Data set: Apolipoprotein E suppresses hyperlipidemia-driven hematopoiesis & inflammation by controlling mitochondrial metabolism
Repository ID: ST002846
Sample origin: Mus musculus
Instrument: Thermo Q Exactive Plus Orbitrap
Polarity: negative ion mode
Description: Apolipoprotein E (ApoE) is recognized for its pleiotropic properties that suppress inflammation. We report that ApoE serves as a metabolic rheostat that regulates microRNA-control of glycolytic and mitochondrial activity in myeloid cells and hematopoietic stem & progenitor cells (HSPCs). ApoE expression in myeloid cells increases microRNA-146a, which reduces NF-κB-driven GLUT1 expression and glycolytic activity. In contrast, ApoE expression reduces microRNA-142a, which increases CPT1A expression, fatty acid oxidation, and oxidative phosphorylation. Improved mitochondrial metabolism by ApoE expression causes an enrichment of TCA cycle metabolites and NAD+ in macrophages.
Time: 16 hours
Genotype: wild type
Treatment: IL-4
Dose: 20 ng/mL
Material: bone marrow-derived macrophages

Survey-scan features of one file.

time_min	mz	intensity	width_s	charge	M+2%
3.82	347.2083	2.4e5	10	-	-
3.82	195.0665	2.3e5	8	-	-
3.82	371.2084	2.2e5	8	-	-
3.82	223.1343	2.2e5	12	-	-
3.82	357.2294	2.1e5	20	-	-
3.82	357.1928	2.0e5	10	-	-
3.82	313.1301	2.0e5	13	-	-
3.82	387.2037	2.0e5	8	-	-
3.82	269.1060	2.0e5	10	-	-
3.82	183.0338	2.0e5	12	-	-
3.82	327.1458	1.9e5	8	-	-
3.82	373.1878	1.7e5	8	-	-
3.82	385.2243	1.7e5	8	-	-
3.82	359.2449	1.7e5	10	-	-
3.82	211.0607	1.4e5	8	-	-
3.85	241.1086	1.3e6	12	-	-
3.85	211.0979	1.3e6	8	-	-
3.85	242.1766	1.3e6	8	-	-
3.85	217.1085	1.2e6	10	-	-
3.85	307.1127	1.0e6	8	1	-
3.85	197.1187	8.3e5	10	-	-
3.85	197.0823	8.0e5	12	-	-
3.85	231.0877	7.5e5	12	-	-
3.85	248.0602	7.2e5	7	-	-
3.85	182.0463	7.0e5	8	-	-
3.85	289.1021	6.8e5	7	-	-
3.85	179.0718	6.8e5	8	-	-
3.85	343.0898	6.8e5	5	-	-
3.85	283.1557	6.3e5	12	-	-
3.85	247.1555	6.1e5	10	-	-
3.85	369.0692	5.8e5	7	-	-
3.85	127.1131	5.4e5	8	-	-
3.85	349.1334	5.3e5	8	-	-
3.85	348.0864	5.2e5	7	-	-
3.85	261.1710	4.9e5	10	-	-
3.85	149.0611	4.8e5	7	-	-
3.85	203.0930	4.7e5	14	-	-
3.85	187.0616	4.6e5	15	-	-
3.85	153.9819	4.5e5	8	-	-
3.85	161.0823	4.4e5	12	-	-
3.85	219.1242	3.9e5	7	-	-
3.85	200.0932	3.8e5	8	-	-
3.85	141.0923	3.7e5	20	-	-
3.85	165.0230	3.7e5	8	-	-
3.85	323.2002	3.5e5	7	-	-
3.85	365.1649	3.1e5	8	-	-
3.85	113.0609	3.0e5	8	-	-
3.85	293.1528	2.9e5	7	-	-
3.85	291.1453	2.9e5	8	-	-
3.85	153.0924	2.6e5	12	-	-
3.85	295.1219	2.4e5	8	-	-
3.85	415.2350	2.4e5	7	-	-
3.85	295.1685	2.3e5	7	-	-
3.85	331.2133	2.3e5	10	-	-
3.85	361.2242	2.1e5	10	-	-
3.85	297.1014	2.1e5	14	-	-
3.85	255.0877	2.0e5	19	-	-
3.85	191.0717	1.9e5	15	-	-
3.85	219.0878	1.7e5	17	-	-
3.85	117.0559	1.5e5	37	-	-
3.88	155.0353	9.6e5	10	-	-
3.88	126.9362	7.6e5	10	-	-
3.88	171.0667	4.6e5	24	-	-
3.88	619.2931	3.5e5	7	-	-
3.88	229.0721	3.0e5	22	-	-
3.88	305.1167	2.9e5	7	-	-
3.88	173.0460	2.9e5	9	-	-
3.88	203.0564	2.7e5	12	-	-
3.88	398.1053	2.7e5	7	-	-
3.88	295.0859	2.1e5	13	-	-
3.88	103.0401	1.8e5	59	-	-
3.88	225.0900	1.8e5	5	-	-
3.88	185.0460	1.6e5	7	-	-
3.90	208.9349	1.0e6	7	-	-
3.90	357.1564	9.1e5	9	-	-
3.90	217.0721	4.8e5	14	-	-
3.90	189.0771	3.4e5	19	-	-
3.90	275.0362	1.8e5	7	-	-
3.90	205.1086	1.6e5	9	-	-
3.93	169.9292	7.5e5	5	-	-
3.93	119.9472	4.0e5	7	-	-
3.93	235.9538	3.8e5	5	-	-
3.93	234.9762	2.5e5	22	-	-
3.93	132.9466	2.2e5	9	-	-
3.93	327.0872	1.8e5	5	-	-
3.93	306.1201	1.3e5	35	-	-
3.93	141.0229	8.7e4	9	-	-
3.96	190.8596	3.1e5	5	-	-
3.96	332.1357	1.7e5	9	-	-
3.96	223.0202	1.5e5	10	-	-
3.96	143.0214	9.3e4	15	-	-
3.96	60.0198	9.0e4	19	-	-
3.96	241.2174	8.4e4	10	-	-
3.99	230.9150	2.4e5	15	-	-
3.99	316.1410	2.1e5	12	-	-
3.99	136.9914	2.0e5	25	-	-
3.99	160.9118	1.5e5	27	-	-
3.99	253.2179	8.6e4	10	-	-
3.99	98.0248	8.4e4	15	-	-
4.02	197.8083	2.7e5	7	-	-
4.02	135.9209	1.7e5	7	-	-
4.02	169.0985	1.3e5	9	-	-
4.02	157.0062	1.2e5	7	-	-
4.02	122.0250	1.1e5	29	-	-
4.02	142.0875	8.1e4	10	-	-
4.05	180.0420	8.9e4	12	-	-
4.08	217.8786	5.1e5	12	-	-
4.08	197.0933	1.3e5	44	-	-
4.08	122.0331	9.4e4	12	-	-
4.10	62.0013	3.1e5	7	-	-
4.10	68.0143	2.7e5	178	-	-
4.10	83.0255	2.5e5	22	-	-
4.10	221.8010	2.3e5	28	-	-
4.10	149.9948	2.1e5	34	-	-
4.10	433.8477	2.0e5	59	-	-
4.10	156.0053	2.0e5	34	-	-
4.10	221.8749	1.3e5	17	-	-
4.10	217.0120	1.3e5	14	-	-
4.10	465.7953	1.2e5	7	-	-
4.10	235.9740	1.2e5	41	-	-
4.13	243.9098	3.8e5	45	-	-
4.13	209.6336	3.2e5	10	-	-
4.13	219.8755	2.1e5	17	-	-
4.13	225.7961	1.8e5	20	-	-
4.13	85.0048	1.7e5	161	-	-
4.13	244.0037	1.6e5	25	-	-
4.13	359.0789	1.5e5	27	-	-
4.13	136.0488	1.2e5	17	-	-
4.13	290.0886	1.0e5	17	-	-
4.16	246.8952	1.0e6	34	-	-
4.16	209.8685	4.2e5	12	-	-
4.16	241.8996	2.6e5	20	-	-
4.16	105.0459	2.5e5	24	-	-
4.16	148.9704	2.3e5	59	-	-
4.16	364.8439	2.2e5	59	-	-
4.16	332.8958	1.8e5	57	-	-
4.16	209.9126	1.6e5	20	-	-
4.16	224.8716	1.1e5	49	-	-
4.16	147.9468	8.7e4	30	-	-
4.19	159.9656	6.8e5	61	-	-
4.19	213.9513	5.5e5	34	-	-
4.19	209.9629	5.4e5	32	-	-
4.19	247.8994	4.8e5	30	-	-
4.19	212.9439	3.3e5	22	-	-
4.19	250.8921	2.5e5	17	-	-
4.19	209.9290	2.1e5	22	-	-
4.19	534.7986	1.9e5	57	-	-
4.19	117.0753	1.4e5	22	-	-
4.19	114.0198	1.4e5	23	-	-
4.19	222.8743	1.3e5	18	-	-
4.19	209.3256	1.0e5	22	-	-
4.19	61.8875	1.0e5	29	-	-
4.19	237.0775	9.0e4	12	-	-
4.19	223.8729	8.6e4	17	-	-
4.19	130.0412	8.3e4	15	-	-
4.21	209.8355	5.3e5	23	-	-
4.21	210.0325	4.6e5	17	-	-
4.21	219.9776	3.1e5	30	-	-
4.21	204.0003	1.9e5	25	-	-
4.21	147.9632	1.4e5	37	-	-
4.24	243.9127	6.0e5	32	1	23
4.24	62.0012	5.1e5	12	-	-
4.24	250.0573	2.9e5	52	-	-
4.24	127.8976	2.8e5	63	-	-
4.24	163.9559	2.0e5	27	-	-
4.24	60.9763	1.9e5	32	-	-
4.24	214.8331	1.8e5	51	-	-
4.24	243.7584	1.8e5	23	-	-
4.24	244.0007	1.8e5	20	-	-
4.24	244.0437	1.5e5	34	-	-
4.24	210.5761	8.1e4	35	-	-
4.27	91.0303	4.5e5	12	-	-
4.27	210.0296	3.2e5	32	-	-
4.27	396.0880	2.7e5	20	-	-
4.27	61.9935	2.6e5	10	-	-
4.27	209.9334	2.5e5	29	-	-
4.27	222.9525	2.3e5	18	-	-
4.27	161.8850	1.4e5	8	-	-
4.27	109.0409	1.0e5	27	-	-
4.27	304.1043	1.0e5	64	-	-
4.30	210.0611	3.9e5	12	-	-
4.30	209.8666	3.8e5	18	-	-
4.30	263.8918	2.1e5	56	-	-
4.30	247.9179	1.8e5	59	-	-
4.30	244.8844	1.8e5	15	-	-
4.30	202.0805	1.6e5	32	-	-
4.30	159.8871	1.5e5	34	-	-
4.30	201.8998	1.0e5	34	-	-
4.33	209.9577	1.1e6	37	-	-
4.33	61.9700	6.1e5	23	-	-
4.33	61.9750	5.5e5	13	-	-
4.33	348.8698	2.9e5	57	-	-
4.33	248.9735	1.6e5	148	-	-
4.33	164.9642	7.5e4	20	-	-
4.35	61.9373	1.2e6	8	-	-
4.35	210.2658	8.8e5	10	-	-
4.35	209.6313	7.6e5	7	3	-
4.35	199.9021	7.3e5	29	-	-
4.35	198.9144	3.6e5	35	-	-
4.35	244.2964	3.1e5	20	-	-
